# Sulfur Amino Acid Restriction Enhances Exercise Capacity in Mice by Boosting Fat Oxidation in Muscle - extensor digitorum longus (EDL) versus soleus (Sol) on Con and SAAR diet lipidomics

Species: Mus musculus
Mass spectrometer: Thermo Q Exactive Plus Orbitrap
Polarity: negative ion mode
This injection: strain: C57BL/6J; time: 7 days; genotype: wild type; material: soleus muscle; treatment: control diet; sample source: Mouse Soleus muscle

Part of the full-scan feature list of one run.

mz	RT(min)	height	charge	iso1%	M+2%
265.181	7.57	3.6e5	-	-	-
287.166	7.57	2.9e5	-	-	-
423.312	7.57	2.7e5	-	-	-
453.322	7.57	2.6e5	-	-	-
301.218	7.57	2.2e5	-	-	-
446.276	7.57	1.5e5	-	-	-
429.322	7.57	1.5e5	-	-	-
419.257	7.57	1.4e5	-	-	-
255.176	7.57	1.3e5	-	-	-
530.333	7.57	1.1e5	-	-	-
229.181	7.60	5.0e5	-	-	-
297.127	7.60	4.5e5	-	-	-
303.161	7.60	2.3e5	-	-	-
299.123	7.60	1.8e5	-	-	-
337.185	7.60	1.7e5	-	-	-
222.077	7.60	1.6e5	-	-	-
203.108	7.60	1.5e5	-	-	-
211.053	7.60	1.3e5	-	-	-
210.077	7.60	1.2e5	-	-	-
588.376	7.60	1.2e5	-	-	-
459.289	7.60	1.1e5	-	-	-
367.168	7.60	1.1e5	-	-	-
597.401	7.60	1.0e5	-	-	-
321.220	7.60	1.0e5	-	-	-
456.333	7.62	8.0e5	1	29	-
439.307	7.62	4.3e5	-	-	-
281.212	7.62	3.9e5	-	-	-
497.349	7.62	2.7e5	-	-	-
221.191	7.62	2.5e5	-	-	-
396.312	7.62	2.1e5	-	-	-
412.344	7.62	1.8e5	-	-	-
538.336	7.62	1.5e5	-	-	-
398.218	7.62	1.5e5	-	-	-
337.135	7.62	1.4e5	-	-	-
503.316	7.62	1.2e5	-	-	-
543.216	7.62	1.1e5	-	-	-
359.223	7.62	1.1e5	-	-	-
397.296	7.64	6.8e5	1	27	-
277.145	7.64	6.8e5	1	17	-
467.338	7.64	2.9e5	1	36	-
351.254	7.64	2.8e5	-	-	-
433.216	7.64	2.0e5	-	-	-
270.208	7.64	1.8e5	-	-	-
402.359	7.64	1.5e5	-	-	-
357.208	7.64	1.4e5	-	-	-
263.950	7.64	1.3e5	-	-	-
245.155	7.64	1.2e5	-	-	-
567.391	7.64	1.2e5	-	-	-
479.338	7.64	1.1e5	-	-	-
433.273	7.64	1.1e5	-	-	-
435.275	7.64	1.1e5	-	-	-
315.161	7.67	6.7e5	1	20	-
287.223	7.67	6.4e5	-	-	-
429.334	7.67	6.2e5	1	27	-
301.145	7.67	4.8e5	1	24	-
407.188	7.67	3.9e5	-	-	-
289.181	7.67	2.0e5	-	-	-
397.200	7.67	1.9e5	-	-	-
429.205	7.67	1.3e5	-	-	-
476.038	7.67	1.2e5	-	-	-
383.143	7.67	1.1e5	-	-	-
315.254	7.69	9.3e5	1	23	-
393.229	7.69	3.5e5	-	-	-
279.197	7.69	2.7e5	-	-	-
526.316	7.69	1.4e5	-	-	-
478.035	7.69	1.3e5	-	-	-
407.265	7.69	1.2e5	-	-	-
410.162	7.69	1.1e5	-	-	-
222.158	7.69	1.1e5	-	-	-
544.350	7.69	1.1e5	-	-	-
220.147	7.71	5.9e5	-	-	-
231.175	7.71	2.6e5	-	-	-
499.365	7.71	2.6e5	-	-	-
285.186	7.71	2.0e5	-	-	-
500.059	7.71	2.0e5	-	-	-
357.301	7.71	1.6e5	-	-	-
323.188	7.74	7.8e5	1	21	-
496.064	7.74	6.1e5	1	22	82
355.204	7.74	3.9e5	-	-	-
291.197	7.74	3.3e5	-	-	-
435.148	7.74	1.6e5	-	-	-
443.338	7.74	1.4e5	-	-	-
319.219	7.74	1.3e5	-	-	-
600.330	7.74	1.2e5	-	-	-
288.227	7.74	1.1e5	-	-	-
511.364	7.76	2.1e5	1	41	-
537.379	7.76	1.4e5	-	-	-
478.053	7.76	1.3e5	-	-	-
498.352	7.76	1.1e5	-	-	-
369.301	7.78	8.9e5	1	25	-
365.270	7.78	7.1e5	1	28	-
371.140	7.78	3.6e5	1	26	-
541.375	7.78	2.3e5	1	45	-
649.412	7.78	2.0e5	-	-	-
437.327	7.78	1.9e5	-	-	-
595.312	7.78	1.8e5	-	-	-
631.402	7.78	1.7e5	-	-	-
492.201	7.78	1.6e5	-	-	-
472.027	7.78	1.6e5	-	-	-
587.266	7.78	1.6e5	-	-	-
465.182	7.78	1.3e5	-	-	-
542.161	7.78	1.3e5	-	-	-
511.254	7.78	1.3e5	-	-	-
492.033	7.78	1.2e5	-	-	-
467.179	7.78	1.0e5	-	-	-
478.017	7.80	6.8e5	1	32	-
627.370	7.80	5.5e5	1	47	24
379.248	7.80	5.5e5	-	-	-
649.352	7.80	4.5e5	-	-	-
303.197	7.80	4.4e5	-	-	-
371.281	7.80	4.1e5	1	35	-
611.433	7.80	3.8e5	-	-	-
477.187	7.80	2.7e5	-	-	-
409.169	7.80	2.2e5	-	-	-
567.296	7.80	2.2e5	-	-	-
350.233	7.80	2.2e5	-	-	-
513.380	7.80	1.8e5	-	-	-
239.067	7.80	1.7e5	-	-	-
398.159	7.80	1.6e5	-	-	-
322.239	7.80	1.5e5	-	-	-
356.208	7.80	1.4e5	-	-	-
500.360	7.80	1.4e5	-	-	-
413.195	7.80	1.3e5	-	-	-
633.414	7.80	1.2e5	-	-	-
219.892	7.80	1.1e5	-	-	-
411.312	7.83	8.0e5	1	30	-
285.244	7.83	5.8e5	1	19	-
736.516	7.83	3.9e5	1	49	-
422.328	7.83	3.6e5	1	31	-
379.285	7.83	3.4e5	1	24	-
481.354	7.83	2.6e5	-	-	-
557.320	7.83	2.3e5	-	-	-
527.395	7.83	1.5e5	-	-	-
361.238	7.83	1.5e5	-	-	-
553.375	7.83	1.4e5	-	-	-
221.889	7.83	1.4e5	-	-	-
385.296	7.85	8.1e5	1	25	-
506.049	7.85	5.7e5	1	23	87
427.210	7.85	4.0e5	1	27	-
469.354	7.85	3.9e5	1	36	-
564.352	7.85	2.6e5	-	-	-
371.317	7.85	2.5e5	-	-	-
555.391	7.85	1.9e5	-	-	-
438.359	7.85	1.8e5	-	-	-
659.396	7.85	1.5e5	-	-	-
510.042	7.85	1.5e5	-	-	-
399.312	7.87	6.4e5	1	20	-
309.244	7.87	5.1e5	1	24	-
303.233	7.87	3.5e5	-	-	-
327.234	7.87	3.0e5	-	-	-
335.085	7.87	2.3e5	-	-	-
306.216	7.87	2.2e5	-	-	-
506.349	7.87	1.5e5	-	-	-
513.309	7.87	1.4e5	-	-	-
372.218	7.87	1.3e5	-	-	-
552.331	7.90	6.3e5	1	34	-
381.232	7.90	6.0e5	1	21	-
329.161	7.90	1.6e5	-	-	-
325.202	7.90	1.2e5	-	-	-
357.171	7.90	1.1e5	-	-	-
349.238	7.92	5.0e5	-	-	-
425.258	7.92	3.6e5	1	24	-
421.205	7.92	2.8e5	-	-	-
469.284	7.92	2.4e5	-	-	-
267.233	7.92	1.3e5	-	-	-
329.212	7.94	3.9e5	1	24	-
483.369	7.94	3.5e5	1	32	-
553.281	7.94	2.7e5	1	35	-
485.349	7.94	2.5e5	1	32	-
430.353	7.94	2.3e5	-	-	-
403.262	7.94	2.1e5	-	-	-
311.142	7.94	1.8e5	-	-	-
236.988	7.94	1.6e5	-	-	-
569.406	7.94	1.4e5	-	-	-
449.290	7.94	1.2e5	-	-	-
238.985	7.94	1.2e5	-	-	-
443.244	7.94	1.1e5	-	-	-
555.322	7.97	7.5e5	1	28	-
261.150	7.97	2.3e5	-	-	-
495.369	7.97	1.9e5	-	-	-
393.264	7.97	1.8e5	-	-	-
531.274	7.97	1.6e5	-	-	-
457.354	7.97	1.4e5	-	-	-
701.391	7.97	1.2e5	-	-	-
333.156	7.97	1.1e5	-	-	-
313.275	7.99	8.3e5	1	21	-
373.046	7.99	2.0e5	-	-	-
383.317	7.99	2.0e5	-	-	-
581.298	7.99	1.9e5	-	-	-
584.272	7.99	1.6e5	-	-	-
554.302	7.99	1.3e5	-	-	-
634.444	7.99	1.2e5	-	-	-
350.242	7.99	1.1e5	-	-	-
301.239	7.99	1.1e5	-	-	-
455.338	8.01	9.5e5	1	27	-
293.213	8.01	7.5e5	1	22	-
451.343	8.01	3.8e5	1	27	-
476.338	8.01	3.3e5	1	30	-
703.407	8.01	2.6e5	1	43	-
504.310	8.01	1.9e5	-	-	-
242.184	8.01	1.6e5	-	-	-
271.220	8.01	1.5e5	-	-	-
367.231	8.01	1.2e5	-	-	-
607.423	8.01	1.1e5	-	-	-
431.294	8.01	1.0e5	-	-	-
343.170	8.04	5.3e5	1	28	-
398.327	8.04	4.4e5	1	19	-
385.260	8.04	3.6e5	1	24	-
414.359	8.04	3.6e5	-	-	-
540.352	8.04	3.4e5	1	25	-
708.350	8.04	2.4e5	1	38	-
417.211	8.04	2.3e5	-	-	-
354.338	8.04	2.0e5	-	-	-
552.309	8.04	1.7e5	-	-	-
650.368	8.04	1.1e5	-	-	-
281.132	8.06	4.5e5	1	20	31
399.216	8.06	3.1e5	-	-	-
480.051	8.06	1.3e5	-	-	-
615.297	8.06	1.3e5	-	-	-
329.249	8.06	1.2e5	-	-	-
341.213	8.08	7.1e5	1	27	-
255.139	8.08	1.8e5	-	-	-
488.323	8.08	1.5e5	-	-	-
357.149	8.08	1.1e5	-	-	-
381.301	8.11	6.8e5	1	22	-
327.161	8.11	3.2e5	-	-	-
476.278	8.11	3.1e5	1	39	-
525.380	8.11	3.1e5	1	39	-
992.535	8.11	2.4e5	1	56	-
689.428	8.11	2.1e5	-	-	-
762.421	8.11	1.1e5	-	-	-
603.367	8.13	6.4e5	1	37	-
497.319	8.13	5.7e5	1	25	30
694.395	8.13	3.0e5	1	35	-
660.350	8.13	2.5e5	1	26	-
983.712	8.13	2.1e5	-	-	-
447.326	8.13	1.9e5	-	-	-
305.249	8.13	1.8e5	-	-	-
606.282	8.13	1.8e5	-	-	-
465.358	8.13	1.7e5	-	-	-
327.291	8.13	1.5e5	-	-	-
461.342	8.13	1.4e5	-	-	-
521.746	8.13	1.4e5	-	-	-
507.348	8.13	1.4e5	-	-	-
281.191	8.13	1.3e5	-	-	-
779.563	8.13	1.2e5	-	-	-
685.371	8.13	1.1e5	-	-	-
500.278	8.15	7.5e5	1	27	-
509.385	8.15	1.8e5	-	-	-
743.381	8.15	1.3e5	-	-	-
433.066	8.18	3.8e5	1	32	-
373.045	8.18	2.3e5	-	-	-
353.216	8.18	1.9e5	-	-	-
710.390	8.18	1.8e5	-	-	-
539.395	8.18	1.8e5	1	39	-
890.467	8.18	1.4e5	-	-	-
766.407	8.18	1.3e5	-	-	-
922.457	8.18	1.2e5	-	-	-
321.211	8.20	7.1e5	-	-	-
739.384	8.20	2.3e5	1	46	33
377.270	8.20	2.2e5	-	-	-
734.426	8.20	1.8e5	1	51	-
363.254	8.20	1.8e5	-	-	-
352.228	8.20	1.2e5	-	-	-
537.358	8.20	1.1e5	-	-	-
508.261	8.22	6.5e5	1	37	-
424.343	8.22	5.0e5	1	27	-
594.342	8.22	3.5e5	1	38	-
628.362	8.22	2.2e5	-	-	-
726.421	8.22	2.0e5	1	34	-
393.301	8.22	2.0e5	-	-	-
976.540	8.22	1.6e5	-	-	-
358.239	8.22	1.5e5	-	-	-
608.357	8.22	1.3e5	-	-	-
489.278	8.25	5.9e5	1	31	-
236.988	8.25	5.7e5	-	-	-
566.368	8.25	3.6e5	1	27	-
238.985	8.25	3.4e5	-	-	-
721.373	8.25	3.2e5	1	50	-
440.374	8.25	3.0e5	-	-	-
748.392	8.25	2.6e5	1	38	-
519.348	8.25	2.1e5	-	-	-
380.354	8.25	1.6e5	-	-	-
731.402	8.25	1.1e5	-	-	-
309.244	8.27	9.1e5	1	22	-
552.273	8.27	6.6e5	-	-	-
421.181	8.27	6.2e5	1	39	-
638.369	8.27	6.0e5	1	32	-
604.362	8.27	4.4e5	1	30	-
439.343	8.27	3.3e5	1	29	-
355.228	8.27	2.3e5	-	-	-
670.394	8.27	2.1e5	1	44	-
492.033	8.27	1.9e5	-	-	-
528.273	8.27	1.6e5	-	-	-
479.317	8.27	1.4e5	-	-	-
494.030	8.27	1.4e5	-	-	-
362.140	8.27	1.3e5	-	-	-
479.375	8.27	1.3e5	-	-	-
485.385	8.27	1.2e5	-	-	-
732.408	8.27	1.1e5	-	-	-
339.158	8.29	7.2e5	1	22	-
591.294	8.29	2.0e5	-	-	-
656.379	8.29	1.8e5	1	41	-
413.195	8.29	1.4e5	-	-	-
583.422	8.29	1.4e5	-	-	-
766.452	8.29	1.1e5	-	-	-
488.302	8.29	1.1e5	-	-	-
375.218	8.32	2.2e5	-	-	-
624.353	8.32	2.1e5	-	-	-
209.155	8.32	1.7e5	-	-	-
395.317	8.34	6.8e5	1	28	-
211.170	8.34	6.0e5	1	20	-
346.145	8.34	5.7e5	1	21	-
355.286	8.34	4.4e5	1	25	-
752.488	8.34	3.4e5	-	-	-
355.204	8.34	3.1e5	-	-	-
526.294	8.34	2.8e5	1	38	-
826.523	8.34	1.3e5	-	-	-
245.155	8.34	1.2e5	-	-	-
328.258	8.34	1.1e5	-	-	-
530.302	8.36	9.4e5	1	26	30
407.317	8.36	4.8e5	1	28	-
540.331	8.36	4.0e5	1	35	-
553.930	8.36	3.4e5	1	29	-
557.321	8.36	3.4e5	1	25	-
457.366	8.36	3.0e5	-	-	-
331.228	8.36	2.9e5	1	30	-
554.775	8.36	2.1e5	-	-	-
569.223	8.36	1.8e5	-	-	-
612.307	8.36	1.6e5	-	-	-
810.587	8.36	1.4e5	-	-	-
359.223	8.36	1.3e5	-	-	-
652.383	8.36	1.3e5	-	-	-
269.249	8.36	1.2e5	-	-	-
764.545	8.36	1.2e5	-	-	-
339.054	8.36	1.1e5	-	-	-
874.473	8.36	1.1e5	-	-	-
239.060	8.39	8.2e5	-	-	-
251.129	8.39	3.7e5	-	-	-
718.353	8.39	3.2e5	1	32	-
225.025	8.39	3.1e5	-	-	-
536.300	8.39	2.7e5	1	41	-
445.296	8.39	2.1e5	-	-	-
554.752	8.39	2.1e5	-	-	-
792.577	8.39	1.8e5	-	-	-
794.592	8.39	1.7e5	-	-	-
541.411	8.39	1.7e5	-	-	-
553.411	8.39	1.7e5	-	-	-
523.400	8.39	1.6e5	-	-	-
597.438	8.39	1.3e5	-	-	-
277.166	8.41	8.4e5	-	-	-
299.223	8.41	7.4e5	1	20	-
257.212	8.41	4.1e5	1	22	-
224.028	8.41	3.4e5	-	-	-
423.348	8.41	3.3e5	-	-	-
413.328	8.41	3.3e5	1	29	-
698.426	8.41	1.6e5	-	-	-
497.093	8.41	1.5e5	-	-	-
279.163	8.41	1.2e5	-	-	-
365.306	8.41	1.1e5	-	-	-
240.059	8.41	1.1e5	-	-	-
453.359	8.43	5.2e5	1	24	-
427.343	8.43	4.8e5	1	22	-
411.348	8.43	4.7e5	1	26	-
664.383	8.43	3.5e5	1	41	-
511.401	8.43	2.5e5	1	40	-
357.208	8.43	2.3e5	-	-	-
680.379	8.43	1.5e5	-	-	-
297.079	8.43	1.3e5	-	-	-
351.173	8.43	1.1e5	-	-	-
774.458	8.43	1.0e5	-	-	-
489.260	8.46	8.6e5	1	32	-
341.306	8.46	7.7e5	1	20	-
411.179	8.46	1.7e5	-	-	-
620.357	8.46	1.4e5	-	-	-
200.174	8.46	1.2e5	-	-	-
413.364	8.46	1.0e5	-	-	-
474.343	8.46	1.0e5	-	-	-
341.213	8.48	3.5e5	1	22	-
345.244	8.48	2.6e5	1	29	-
307.264	8.48	2.4e5	-	-	-
664.419	8.48	2.3e5	1	41	-
690.399	8.48	2.0e5	1	42	-
235.170	8.48	1.7e5	-	-	-
510.380	8.48	1.3e5	-	-	-
441.359	8.50	3.0e5	1	34	-
421.332	8.50	2.2e5	-	-	-
682.395	8.50	1.7e5	1	38	-
650.368	8.50	1.7e5	-	-	-
534.282	8.50	1.1e5	-	-	-
666.399	8.50	1.1e5	-	-	-
428.337	8.53	3.8e5	1	30	-
421.294	8.53	3.8e5	1	24	-
375.267	8.53	1.9e5	-	-	-
704.415	8.53	1.6e5	1	42	-
793.439	8.53	1.5e5	1	62	-
778.596	8.53	1.3e5	-	-	-
269.155	8.53	1.1e5	-	-	-
687.412	8.55	3.8e5	1	47	-
723.389	8.55	2.0e5	1	41	-
